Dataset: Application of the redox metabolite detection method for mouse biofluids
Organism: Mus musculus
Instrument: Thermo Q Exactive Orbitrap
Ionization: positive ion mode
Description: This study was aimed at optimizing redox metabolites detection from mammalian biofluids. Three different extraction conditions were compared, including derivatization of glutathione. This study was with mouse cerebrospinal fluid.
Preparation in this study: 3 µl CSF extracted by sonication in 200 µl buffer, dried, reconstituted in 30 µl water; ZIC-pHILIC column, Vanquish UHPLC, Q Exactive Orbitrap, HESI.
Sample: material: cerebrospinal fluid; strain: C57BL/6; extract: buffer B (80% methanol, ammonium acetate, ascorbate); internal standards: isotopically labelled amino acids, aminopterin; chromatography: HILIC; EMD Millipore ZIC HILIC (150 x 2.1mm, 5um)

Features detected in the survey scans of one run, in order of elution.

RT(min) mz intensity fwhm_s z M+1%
19.44 396.847 2.3e4 26 - -
19.44 272.914 1.8e4 44 - -
19.44 191.128 1.8e4 24 - -
19.47 633.782 2.7e4 18 - -
19.47 183.138 2.7e4 142 - -
19.47 213.185 2.4e4 17 - -
19.47 238.180 2.2e4 9 - -
19.47 215.125 2.1e4 15 - -
19.47 133.101 2.0e4 164 - -
19.49 203.143 2.1e4 21 - -
19.52 689.772 3.9e4 36 - -
19.52 98.984 3.6e4 80 - -
19.52 753.744 3.6e4 35 - -
19.52 668.779 3.1e4 24 - -
19.52 674.836 2.3e4 14 - -
19.54 848.717 5.6e4 32 - -
19.54 875.774 5.1e4 39 - -
19.54 727.819 4.5e4 26 - -
19.54 811.801 3.6e4 35 - -
19.54 382.878 2.6e4 42 - -
19.54 664.783 2.4e4 17 - -
19.54 356.855 2.2e4 9 - -
19.54 185.117 2.1e4 12 - -
19.57 897.756 4.6e4 32 - -
19.57 626.788 4.3e4 45 - -
19.57 846.745 3.2e4 30 - -
19.57 659.776 3.1e4 42 - -
19.57 732.752 3.0e4 14 - -
19.57 466.855 2.6e4 23 - -
19.57 849.708 2.4e4 17 - -
19.59 877.745 4.5e4 29 - -
19.59 225.196 1.8e4 12 - -
19.59 169.949 1.6e4 11 - -
19.62 917.765 4.3e4 26 - -
19.62 477.845 3.7e4 38 - -
19.62 212.936 2.9e4 45 - -
19.62 899.727 2.7e4 33 - -
19.62 550.815 2.6e4 30 - -
19.62 827.727 2.5e4 12 - -
19.62 167.081 2.4e4 20 - -
19.62 593.329 2.3e4 8 2 109
19.62 593.805 2.1e4 14 - -
19.62 234.905 1.9e4 9 - -
19.62 189.148 1.8e4 6 - -
19.64 762.765 5.5e4 36 - -
19.64 548.865 4.6e4 44 - -
19.64 908.745 4.5e4 36 - -
19.64 524.836 4.5e4 51 - -
19.64 679.769 4.0e4 29 - -
19.64 795.736 3.9e4 36 - -
19.64 919.737 3.4e4 30 - -
19.64 393.863 3.1e4 33 - -
19.64 794.753 2.6e4 38 - -
19.64 128.992 2.5e4 51 - -
19.64 876.276 2.2e4 9 - -
19.64 126.091 1.8e4 14 - -
19.64 237.169 1.8e4 12 - -
19.67 866.722 4.2e4 29 - -
19.67 497.855 3.5e4 24 - -
19.67 853.791 3.2e4 38 - -
19.67 806.728 3.1e4 32 - -
19.67 868.727 2.0e4 9 - -
19.67 187.096 1.9e4 15 - -
19.69 855.765 5.6e4 36 - -
19.69 212.032 5.3e4 38 - -
19.69 769.809 3.9e4 38 - -
19.69 690.761 3.6e4 48 - -
19.69 549.802 3.0e4 50 - -
19.69 800.809 2.9e4 41 - -
19.69 111.055 2.8e4 42 - -
19.69 128.071 2.6e4 357 - -
19.69 128.993 2.5e4 27 - -
19.69 181.122 2.4e4 35 - -
19.69 562.329 1.7e4 14 - -
19.72 910.721 5.0e4 12 - -
19.72 784.742 4.1e4 36 - -
19.72 731.756 3.6e4 24 - -
19.72 817.719 3.4e4 30 - -
19.72 136.076 2.1e4 29 - -
19.72 606.292 2.0e4 20 - -
19.72 834.284 2.0e4 17 - -
19.72 816.732 1.9e4 11 - -
19.72 288.195 1.8e4 11 - -
19.74 380.899 5.4e4 39 - -
19.74 837.727 5.4e4 23 - -
19.74 773.754 3.8e4 27 - -
19.74 857.734 2.4e4 27 - -
19.77 637.778 5.3e4 45 - -
19.77 866.755 4.6e4 35 - -
19.77 425.286 4.5e4 39 - -
19.77 526.830 2.8e4 26 - -
19.77 148.060 2.8e4 30 - -
19.77 668.293 2.2e4 9 - -
19.77 83.060 2.0e4 9 - -
19.77 934.676 1.9e4 11 - -
19.77 759.220 1.8e4 11 - -
19.77 166.097 1.8e4 14 - -
19.77 137.096 1.7e4 14 - -
19.79 864.783 4.5e4 38 - -
19.79 700.764 4.2e4 35 - -
19.79 859.708 3.7e4 27 - -
19.79 166.975 3.3e4 45 - -
19.79 519.822 3.3e4 15 - -
19.79 895.782 3.0e4 21 - -
19.79 869.712 2.6e4 35 - -
19.79 251.070 2.0e4 15 - -
19.79 688.301 1.9e4 11 - -
19.79 624.791 1.7e4 8 - -
19.79 156.149 1.6e4 8 - -
19.82 716.828 4.8e4 47 - -
19.82 139.050 3.8e4 21 - -
19.82 217.105 3.8e4 45 - -
19.82 822.740 3.7e4 41 - -
19.82 939.746 3.4e4 24 - -
19.82 838.714 2.9e4 38 - -
19.82 542.319 2.6e4 15 - -
19.82 464.856 2.5e4 47 - -
19.82 677.310 1.9e4 9 - -
19.84 696.819 5.4e4 39 - -
19.84 886.764 5.0e4 33 - -
19.84 643.837 5.0e4 38 - -
19.84 685.827 4.6e4 32 - -
19.84 236.921 4.3e4 44 - -
19.84 950.736 3.4e4 42 - -
19.84 912.693 3.4e4 45 - -
19.84 485.828 3.1e4 15 - -
19.84 413.859 2.8e4 35 - -
19.84 805.746 2.2e4 9 - -
19.84 211.200 2.1e4 8 - -
19.87 763.749 5.7e4 15 - -
19.87 774.743 4.6e4 29 - -
19.87 572.804 4.5e4 38 - -
19.87 888.738 3.6e4 21 - -
19.87 496.819 2.7e4 33 - -
19.89 378.879 5.4e4 54 - -
19.89 604.794 4.4e4 44 - -
19.89 213.146 2.5e4 32 - -
19.89 124.097 2.0e4 9 - -
19.92 668.779 2.6e4 14 - -
19.92 576.409 1.7e4 17 - -
19.94 516.815 3.0e4 20 - -
19.94 602.784 2.7e4 20 - -
19.94 480.820 2.5e4 38 - -
19.94 570.807 2.4e4 12 - -
19.94 133.101 2.4e4 15 - -
19.94 416.373 2.0e4 11 - -
19.94 191.128 1.8e4 14 - -
19.97 785.733 3.2e4 26 - -
19.97 664.784 2.4e4 15 - -
19.97 633.781 2.0e4 14 - -
19.97 686.199 1.8e4 20 - -
19.99 559.799 1.9e4 14 - -
19.99 572.820 1.7e4 8 - -
19.99 116.016 1.5e4 26 - -
20.02 139.050 3.5e4 18 - -
20.02 443.837 2.2e4 11 - -
20.02 150.128 1.9e4 27 - -
20.02 758.720 1.9e4 26 - -
20.04 378.904 4.9e4 66 - -
20.04 314.146 1.7e4 14 - -
20.07 586.785 4.9e4 27 - -
20.07 358.879 2.8e4 35 - -
20.07 464.843 2.4e4 21 - -
20.07 674.746 1.9e4 11 - -
20.07 137.025 1.7e4 39 - -
20.07 240.096 1.6e4 12 - -
20.07 223.169 1.4e4 8 - -
20.09 412.866 2.9e4 27 - -
20.09 332.900 2.2e4 14 - -
20.09 261.120 1.8e4 9 - -
20.09 121.040 1.7e4 9 - -
20.09 124.112 1.6e4 9 - -
20.12 502.812 5.0e4 17 - -
20.12 240.930 2.8e4 20 - -
20.12 608.775 2.6e4 17 - -
20.12 366.868 2.0e4 23 - -
20.12 87.044 1.6e4 29 - -
20.12 144.102 1.6e4 44 - -
20.14 568.783 4.2e4 17 - -
20.14 440.837 2.7e4 21 - -
20.14 280.923 2.2e4 12 - -
20.14 608.801 1.7e4 6 - -
20.14 428.842 1.7e4 11 - -
20.14 199.133 1.7e4 12 - -
20.14 464.373 1.5e4 11 - -
20.17 224.912 3.7e4 21 - -
20.17 418.855 3.1e4 15 - -
20.17 346.894 3.0e4 20 - -
20.17 124.076 1.7e4 15 - -
20.17 133.065 1.5e4 18 - -
20.17 292.881 1.5e4 9 - -
20.17 262.912 1.5e4 12 - -
20.17 166.097 1.3e4 12 - -
20.19 306.902 3.3e4 24 - -
20.19 302.902 2.1e4 23 - -
20.19 460.821 2.1e4 20 - -
20.19 500.869 1.8e4 14 - -
20.19 203.955 1.8e4 32 - -
20.19 126.091 1.7e4 35 - -
20.19 182.009 1.6e4 17 - -
